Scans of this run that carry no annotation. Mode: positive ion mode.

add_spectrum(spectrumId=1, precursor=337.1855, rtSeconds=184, peak_mz=[93.0701, 121.0370, 139.1139, 199.1435, 211.0621, 261.1483, 289.1349, 301.1622, 319.1735, 337.1866], rel=[16, 18, 27, 26, 19, 16, 18, 19, 24, 100])

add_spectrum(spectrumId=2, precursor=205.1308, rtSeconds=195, peak_mz=[109.0662, 128.9806, 143.1055, 153.0914, 159.1150, 165.1089, 167.0877, 178.1116, 196.1322, 205.1347], rel=[17, 13, 13, 10, 10, 12, 14, 23, 15, 100])

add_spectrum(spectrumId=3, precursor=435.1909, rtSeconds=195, peak_mz=[107.0494, 139.0498, 167.0672, 233.0811, 260.1036, 263.0880, 302.1601, 433.2007, 433.2278, 435.1945], rel=[62, 81, 25, 47, 25, 25, 27, 26, 42, 100])

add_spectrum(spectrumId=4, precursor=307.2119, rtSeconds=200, peak_mz=[84.0747, 105.0685, 110.0979, 204.1737, 209.1642, 228.1006, 247.1789, 264.2059, 289.1793, 291.1954], rel=[52, 48, 47, 74, 47, 60, 100, 68, 58, 56])

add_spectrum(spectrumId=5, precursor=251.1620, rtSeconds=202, peak_mz=[85.1023, 95.0497, 99.0735, 101.0436, 123.1197, 133.0973, 135.1176, 191.1466, 209.0559, 251.1623], rel=[7, 8, 8, 6, 9, 7, 6, 7, 7, 100])

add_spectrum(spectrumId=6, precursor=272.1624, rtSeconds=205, peak_mz=[97.0503, 121.1050, 151.1143, 157.0892, 158.1167, 204.0703, 211.0856, 225.2258, 230.1630, 272.1646], rel=[100, 50, 69, 52, 62, 58, 52, 65, 56, 52])

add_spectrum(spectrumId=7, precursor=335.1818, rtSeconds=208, peak_mz=[81.0709, 106.0466, 128.0615, 131.0673, 149.0573, 162.1282, 181.0495, 259.1180, 328.1676, 335.1789], rel=[25, 22, 25, 23, 22, 30, 26, 22, 29, 100])

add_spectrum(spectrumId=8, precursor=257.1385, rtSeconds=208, peak_mz=[86.0613, 95.0866, 104.0705, 116.0330, 169.0850, 177.0815, 227.0522, 239.0631, 240.1729, 241.1530], rel=[62, 61, 93, 57, 68, 73, 62, 64, 100, 68])

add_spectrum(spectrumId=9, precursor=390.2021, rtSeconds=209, peak_mz=[95.0575, 112.0795, 118.0908, 184.1038, 249.1075, 319.2179, 346.2106, 374.1920, 388.2198, 390.2037], rel=[37, 39, 35, 34, 39, 36, 36, 61, 61, 100])

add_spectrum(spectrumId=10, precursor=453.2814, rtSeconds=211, peak_mz=[167.1055, 192.1281, 225.0731, 225.1150, 251.1627, 300.1991, 417.2150, 451.2285, 451.2664, 453.2841], rel=[12, 11, 12, 11, 12, 12, 15, 19, 70, 100])

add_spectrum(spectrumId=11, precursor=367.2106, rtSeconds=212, peak_mz=[107.0477, 108.0866, 233.1391, 235.1320, 267.1617, 349.2018, 351.1899, 365.1493, 365.1933, 367.2082], rel=[29, 30, 30, 32, 36, 37, 32, 38, 34, 100])

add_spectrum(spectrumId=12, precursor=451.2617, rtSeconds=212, peak_mz=[187.0961, 234.0796, 249.1411, 255.1741, 265.1020, 431.2532, 433.2468, 435.2284, 449.2499, 451.2611], rel=[17, 18, 22, 17, 17, 22, 20, 29, 45, 100])

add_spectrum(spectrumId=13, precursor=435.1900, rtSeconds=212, peak_mz=[100.1089, 139.1097, 191.1063, 203.0698, 211.1313, 249.1091, 249.1455, 299.0881, 345.0723, 433.2779], rel=[77, 100, 59, 59, 55, 61, 75, 59, 56, 55])

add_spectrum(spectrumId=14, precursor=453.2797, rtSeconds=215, peak_mz=[185.1375, 201.0940, 225.0733, 235.1292, 366.1535, 400.1965, 433.2570, 435.2761, 451.2610, 453.2823], rel=[12, 10, 9, 11, 12, 11, 10, 10, 39, 100])

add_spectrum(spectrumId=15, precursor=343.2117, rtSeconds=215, peak_mz=[99.0506, 161.0980, 173.1229, 181.0495, 211.1373, 215.1378, 262.1018, 310.1707, 327.2168, 327.2499], rel=[23, 38, 31, 100, 21, 23, 28, 24, 27, 21])

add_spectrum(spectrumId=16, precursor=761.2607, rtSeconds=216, peak_mz=[167.0717, 181.0505, 182.0530, 199.0603, 330.1155, 331.1115, 343.1028, 344.1025, 383.1490, 401.1612], rel=[12, 100, 25, 22, 9, 13, 28, 9, 8, 31])

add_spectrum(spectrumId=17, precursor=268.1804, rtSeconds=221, peak_mz=[115.0763, 122.0998, 183.0965, 187.0964, 188.0920, 207.1716, 224.2049, 235.1232, 249.1482, 268.1820], rel=[21, 22, 23, 22, 22, 22, 22, 23, 25, 100])

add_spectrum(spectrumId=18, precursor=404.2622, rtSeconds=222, peak_mz=[118.0514, 133.0678, 139.1218, 162.1032, 181.1186, 194.1571, 238.1223, 311.2206, 367.2040, 404.2635], rel=[97, 31, 36, 35, 33, 33, 33, 32, 34, 100])

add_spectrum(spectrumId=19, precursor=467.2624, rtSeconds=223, peak_mz=[112.0543, 133.0999, 217.1456, 223.0940, 305.1511, 323.1800, 431.2316, 447.2564, 465.2808, 467.2617], rel=[33, 32, 41, 33, 55, 46, 49, 72, 46, 100])

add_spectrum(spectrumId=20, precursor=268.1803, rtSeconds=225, peak_mz=[122.0965, 123.1184, 147.1150, 159.0544, 164.0662, 173.1313, 191.1410, 193.0981, 223.1828, 268.1807], rel=[13, 12, 15, 13, 12, 14, 12, 13, 13, 100])

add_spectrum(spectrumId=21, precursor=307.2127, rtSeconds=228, peak_mz=[93.0701, 99.0549, 135.0808, 145.0992, 161.1325, 187.1475, 204.1820, 247.1821, 248.1749, 264.2043], rel=[27, 27, 28, 26, 35, 38, 44, 100, 35, 39])

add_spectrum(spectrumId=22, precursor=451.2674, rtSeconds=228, peak_mz=[136.1151, 141.0923, 191.1091, 219.1848, 245.1410, 249.1503, 393.2437, 449.2505, 449.2765, 451.2662], rel=[16, 17, 19, 20, 23, 26, 23, 86, 22, 100])

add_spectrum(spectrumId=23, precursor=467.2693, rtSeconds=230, peak_mz=[149.1033, 161.0981, 227.1307, 243.1434, 297.1614, 310.1394, 350.1821, 449.2553, 465.2519, 467.2749], rel=[13, 17, 18, 14, 12, 12, 12, 13, 25, 100])

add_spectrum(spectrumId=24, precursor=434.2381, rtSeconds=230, peak_mz=[167.1083, 219.0817, 262.1460, 265.0927, 341.1947, 379.2852, 397.2287, 399.2518, 432.1923, 432.2927], rel=[49, 45, 53, 44, 45, 49, 61, 55, 47, 100])

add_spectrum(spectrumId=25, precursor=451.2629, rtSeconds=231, peak_mz=[123.0809, 213.1212, 233.1059, 251.1617, 297.1577, 335.1806, 397.1676, 431.2380, 449.2540, 451.2646], rel=[20, 23, 17, 28, 18, 29, 18, 31, 45, 100])

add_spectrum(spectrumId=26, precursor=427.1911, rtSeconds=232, peak_mz=[107.0849, 156.0774, 167.0697, 209.0779, 225.1119, 275.1338, 325.1626, 393.2307, 425.2127, 427.1924], rel=[27, 34, 22, 48, 36, 27, 22, 30, 100, 93])

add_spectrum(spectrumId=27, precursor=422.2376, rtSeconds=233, peak_mz=[169.0602, 169.0861, 217.1076, 217.1394, 227.1288, 243.1237, 277.2188, 385.2228, 387.2030, 420.2732], rel=[52, 50, 51, 92, 74, 75, 45, 57, 100, 50])

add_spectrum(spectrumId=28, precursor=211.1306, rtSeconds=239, peak_mz=[99.0441, 105.0386, 109.0995, 133.1022, 149.0585, 175.1478, 193.0099, 195.1517, 199.0829, 211.1289], rel=[25, 19, 20, 26, 58, 28, 20, 24, 20, 100])

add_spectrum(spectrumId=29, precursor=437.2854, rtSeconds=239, peak_mz=[105.0728, 163.0503, 241.1589, 245.0651, 251.1694, 301.1466, 367.1910, 417.2726, 435.2683, 437.2871], rel=[8, 8, 8, 8, 9, 8, 9, 9, 20, 100])

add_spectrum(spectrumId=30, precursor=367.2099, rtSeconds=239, peak_mz=[107.0859, 156.0775, 277.2258, 279.1665, 322.2533, 351.2195, 351.2533, 365.1332, 365.2032, 367.2096], rel=[25, 27, 37, 24, 28, 25, 39, 25, 28, 100])

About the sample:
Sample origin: Homo sapiens
MS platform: maXis
Preparation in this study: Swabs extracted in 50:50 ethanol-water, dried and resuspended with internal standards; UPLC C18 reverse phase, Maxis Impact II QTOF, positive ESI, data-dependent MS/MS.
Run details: material: skin swab, chest; method: reverse phase C18, positive ESI, Maxis Impact II; time: Week 11; clinical group: healthy
Dataset: Lululemon clothes study
MassIVE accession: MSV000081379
